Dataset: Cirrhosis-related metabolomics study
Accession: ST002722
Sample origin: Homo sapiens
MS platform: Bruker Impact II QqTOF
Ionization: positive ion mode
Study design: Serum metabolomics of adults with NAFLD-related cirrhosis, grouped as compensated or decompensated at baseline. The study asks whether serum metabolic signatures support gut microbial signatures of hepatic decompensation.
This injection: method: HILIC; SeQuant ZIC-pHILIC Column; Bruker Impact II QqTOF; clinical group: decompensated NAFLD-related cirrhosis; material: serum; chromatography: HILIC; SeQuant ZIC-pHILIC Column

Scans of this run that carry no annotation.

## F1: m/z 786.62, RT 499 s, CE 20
m/e & abundance \\
184.08 & 100 \\
784.60 & 47 \\
786.61 & 74 \\

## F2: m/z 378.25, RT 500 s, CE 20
m/e & abundance \\
264.28 & 100 \\

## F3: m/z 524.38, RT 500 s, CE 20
m/e & abundance \\
104.11 & 46 \\
184.08 & 54 \\
185.08 & 6 \\
506.37 & 5 \\
522.36 & 33 \\
524.38 & 100 \\

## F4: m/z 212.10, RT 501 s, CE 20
m/e & abundance \\
212.10 & 100 \\

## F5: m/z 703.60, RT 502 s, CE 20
m/e & abundance \\
184.08 & 100 \\
185.08 & 6 \\
701.57 & 11 \\
703.59 & 36 \\

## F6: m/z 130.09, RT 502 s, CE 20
m/e & abundance \\
67.06 & 4 \\
84.08 & 100 \\
85.09 & 6 \\
130.09 & 9 \\

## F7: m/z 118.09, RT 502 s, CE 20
m/e & abundance \\
72.08 & 22 \\
73.09 & 1 \\
118.09 & 100 \\

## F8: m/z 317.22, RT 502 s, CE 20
m/e & abundance \\
84.09 & 100 \\
85.09 & 7 \\
97.11 & 4 \\
125.10 & 4 \\
129.11 & 5 \\
130.09 & 10 \\
147.12 & 5 \\
254.18 & 14 \\
317.21 & 54 \\

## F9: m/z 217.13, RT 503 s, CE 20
m/e & abundance \\
70.07 & 47 \\
84.05 & 57 \\
113.08 & 53 \\
114.06 & 100 \\
130.05 & 73 \\
142.06 & 53 \\
159.08 & 86 \\

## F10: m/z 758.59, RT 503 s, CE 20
m/e & abundance \\
184.08 & 83 \\
185.08 & 5 \\
758.58 & 100 \\

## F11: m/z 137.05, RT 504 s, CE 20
m/e & abundance \\
137.05 & 100 \\

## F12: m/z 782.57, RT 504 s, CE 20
m/e & abundance \\
184.08 & 100 \\
782.58 & 58 \\
